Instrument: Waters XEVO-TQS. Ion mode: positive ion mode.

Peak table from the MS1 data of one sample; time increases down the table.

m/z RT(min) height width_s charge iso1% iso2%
145.529 6.47 8.6e7 12 - - -
207.900 6.47 7.3e7 12 - - -
208.220 6.47 6.9e7 12 - - -
146.361 6.47 6.4e7 14 - - -
208.348 6.47 6.2e7 12 - - -
146.169 6.47 4.7e7 16 - - -
145.849 6.47 4.3e7 18 - - -
144.248 6.47 4.2e7 12 - - -
145.913 6.47 4.1e7 18 - - -
179.853 6.47 3.5e7 8 - - -
297.162 6.47 3.4e7 12 - - -
297.290 6.47 3.1e7 8 - - -
207.516 6.47 2.5e7 8 - - -
147.578 6.47 2.4e7 8 - - -
179.596 6.47 2.0e7 8 - - -
488.153 6.54 1.1e8 8 - - -
488.089 6.54 1.1e8 10 - - -
488.218 6.54 1.1e8 10 - - -
488.025 6.54 1.1e8 8 - - -
488.282 6.54 1.1e8 8 - - -
488.346 6.54 1.1e8 8 - - -
488.410 6.54 1.0e8 10 - - -
488.730 6.54 1.0e8 6 - - -
487.961 6.54 9.8e7 10 - - -
488.474 6.54 9.5e7 10 - - -
487.833 6.54 9.2e7 10 - - -
487.897 6.54 9.2e7 10 - - -
488.666 6.54 8.8e7 6 - - -
488.538 6.54 8.6e7 10 - - -
487.769 6.54 8.6e7 10 - - -
487.705 6.54 7.2e7 10 - - -
147.194 6.61 1.3e8 173 - - -
288.261 6.61 1.3e8 6 - - -
288.325 6.61 1.3e8 6 - - -
288.197 6.61 1.2e8 6 - - -
288.133 6.61 1.2e8 6 - - -
288.005 6.61 1.2e8 6 - - -
288.389 6.61 1.2e8 6 - - -
288.453 6.61 1.2e8 6 - - -
288.069 6.61 1.1e8 6 - - -
288.518 6.61 1.1e8 6 - - -
288.582 6.61 1.1e8 6 - - -
287.941 6.61 1.1e8 6 - - -
287.877 6.61 1.0e8 6 - - -
287.813 6.61 8.9e7 6 - - -
288.646 6.61 7.7e7 8 - - -
125.805 6.61 6.4e7 10 - - -
126.061 6.61 6.0e7 12 - - -
126.125 6.61 5.8e7 12 - - -
125.676 6.61 5.7e7 10 - - -
125.612 6.61 5.5e7 10 - - -
126.253 6.61 4.9e7 10 - - -
125.548 6.61 4.4e7 10 - - -
125.484 6.61 3.6e7 12 - - -
97.755 6.61 2.3e7 16 - - -
98.203 6.61 2.2e7 18 - - -
255.733 6.61 1.9e7 10 - - -
447.114 6.64 6.4e7 10 - - -
446.986 6.64 6.1e7 10 - - -
125.869 6.64 6.0e7 12 - - -
447.178 6.64 5.9e7 8 - - -
446.794 6.64 5.9e7 6 - - -
447.242 6.64 5.8e7 10 - - -
447.306 6.64 5.7e7 10 - - -
446.858 6.64 5.6e7 10 - - -
446.922 6.64 5.6e7 8 - - -
126.189 6.64 5.4e7 10 - - -
447.562 6.64 4.0e7 8 - - -
125.420 6.64 2.2e7 8 - - -
654.481 6.71 5.8e7 16 - - -
567.797 6.75 1.3e8 6 - - -
568.886 6.75 1.3e8 6 - - -
521.061 6.75 1.3e8 8 - - -
568.950 6.75 1.3e8 8 - - -
521.125 6.75 1.3e8 8 - - -
567.733 6.75 1.2e8 6 - - -
654.930 6.75 9.5e7 84 - - -
654.994 6.75 9.3e7 75 - - -
656.914 6.75 8.3e7 100 - - -
654.802 6.75 8.1e7 33 - - -
654.866 6.75 8.0e7 49 - - -
655.058 6.75 7.7e7 33 - - -
654.674 6.75 7.6e7 33 - - -
654.738 6.75 7.6e7 49 - - -
656.978 6.75 7.5e7 86 - - -
654.610 6.75 7.1e7 16 - - -
655.122 6.75 7.1e7 33 - - -
654.545 6.75 7.0e7 16 - - -
657.106 6.75 6.9e7 22 - - -
656.466 6.75 6.4e7 18 - - -
655.250 6.75 6.3e7 33 - - -
655.314 6.75 6.2e7 33 - - -
654.418 6.75 4.5e7 14 - - -
656.338 6.75 4.3e7 16 - - -
655.826 6.75 4.2e7 18 - - -
656.018 6.75 4.0e7 18 - - -
655.954 6.75 4.0e7 18 - - -
659.219 6.75 2.0e7 12 - - -
658.387 6.75 2.0e7 12 - - -
656.786 6.78 8.1e7 100 - - -
656.594 6.78 7.9e7 86 - - -
656.722 6.78 7.9e7 90 - - -
656.658 6.78 7.7e7 88 - - -
656.530 6.78 7.3e7 53 - - -
655.506 6.78 6.9e7 16 - - -
655.186 6.78 6.6e7 33 - - -
655.570 6.78 6.3e7 14 - - -
657.298 6.78 6.1e7 16 - - -
657.362 6.78 5.7e7 16 - - -
655.442 6.78 5.7e7 16 - - -
657.490 6.78 5.5e7 16 - - -
655.698 6.78 5.2e7 14 - - -
655.634 6.78 5.1e7 16 - - -
656.402 6.78 5.0e7 18 - - -
657.554 6.78 5.0e7 16 - - -
502.111 6.78 4.6e7 14 - - -
655.890 6.78 4.4e7 14 - - -
657.811 6.78 4.1e7 14 - - -
657.939 6.78 2.9e7 14 - - -
167.493 6.78 2.6e7 10 - - -
658.003 6.78 2.4e7 14 - - -
658.195 6.78 1.9e7 14 - - -
656.850 6.81 7.6e7 86 - - -
657.170 6.81 6.8e7 22 - - -
657.234 6.81 6.4e7 16 - - -
363.432 6.81 5.3e7 16 - - -
358.245 6.81 5.0e7 12 - - -
657.426 6.81 4.9e7 16 - - -
657.618 6.81 4.9e7 14 - - -
657.747 6.81 3.8e7 14 - - -
657.874 6.81 3.4e7 14 - - -
358.117 6.81 3.0e7 8 - - -
658.579 6.81 3.0e7 12 - - -
658.771 6.81 2.6e7 14 - - -
208.028 6.81 2.6e7 10 - - -
615.877 6.81 2.2e7 22 - - -
358.053 6.81 2.2e7 8 - - -
207.644 6.81 2.1e7 8 - - -
358.310 6.85 8.0e7 14 - - -
657.042 6.85 7.5e7 45 - - -
145.529 6.85 5.9e7 10 - - -
655.378 6.85 5.3e7 33 - - -
279.553 6.85 4.4e7 14 - - -
279.489 6.85 4.3e7 33 - - -
363.496 6.85 4.2e7 14 - - -
657.682 6.85 4.1e7 14 - - -
144.248 6.85 3.6e7 8 - - -
208.156 6.85 3.2e7 10 - - -
208.092 6.85 3.2e7 10 - - -
208.220 6.85 3.1e7 8 - - -
207.900 6.85 3.0e7 8 - - -
658.643 6.85 3.0e7 14 - - -
279.617 6.85 3.0e7 31 - - -
658.707 6.85 2.8e7 14 - - -
658.515 6.85 2.5e7 14 - - -
658.451 6.85 2.4e7 14 - - -
658.899 6.85 2.3e7 14 - - -
658.835 6.85 2.3e7 14 - - -
658.131 6.85 2.3e7 14 - - -
139.381 6.85 2.2e7 8 - - -
357.989 6.85 1.9e7 8 - - -
145.400 6.88 1.3e8 61 - - -
145.465 6.88 1.2e8 14 - - -
147.450 6.88 7.6e7 10 - - -
252.340 6.88 5.1e7 14 - - -
655.762 6.88 4.9e7 14 - - -
252.404 6.88 4.2e7 10 - - -
147.514 6.88 4.2e7 8 - - -
251.571 6.88 3.8e7 18 - - -
784.504 6.88 3.8e7 18 - - -
363.560 6.88 3.8e7 14 - - -
784.568 6.88 3.4e7 18 - - -
785.144 6.88 3.3e7 8 - - -
784.824 6.88 3.2e7 12 - - -
254.068 6.88 3.2e7 16 - - -
785.080 6.88 3.2e7 10 - - -
251.507 6.88 3.1e7 18 - - -
784.888 6.88 3.0e7 12 - - -
253.940 6.88 3.0e7 18 - - -
785.912 6.88 3.0e7 16 - - -
254.197 6.88 2.9e7 14 - - -
785.208 6.88 2.9e7 14 - - -
616.197 6.88 2.8e7 20 - - -
615.941 6.88 2.8e7 20 - - -
254.004 6.88 2.8e7 16 - - -
785.272 6.88 2.8e7 20 - - -
254.132 6.88 2.7e7 16 - - -
254.261 6.88 2.7e7 14 - - -
616.261 6.88 2.6e7 20 - - -
616.069 6.88 2.6e7 22 - - -
616.005 6.88 2.5e7 22 - - -
254.325 6.88 2.5e7 8 - - -
253.748 6.88 2.5e7 18 - - -
363.624 6.88 2.4e7 8 - - -
615.749 6.88 2.4e7 20 - - -
784.952 6.88 2.4e7 20 - - -
616.325 6.88 2.2e7 22 - - -
734.378 6.88 2.2e7 20 - - -
658.323 6.88 2.2e7 12 - - -
734.313 6.88 2.1e7 16 - - -
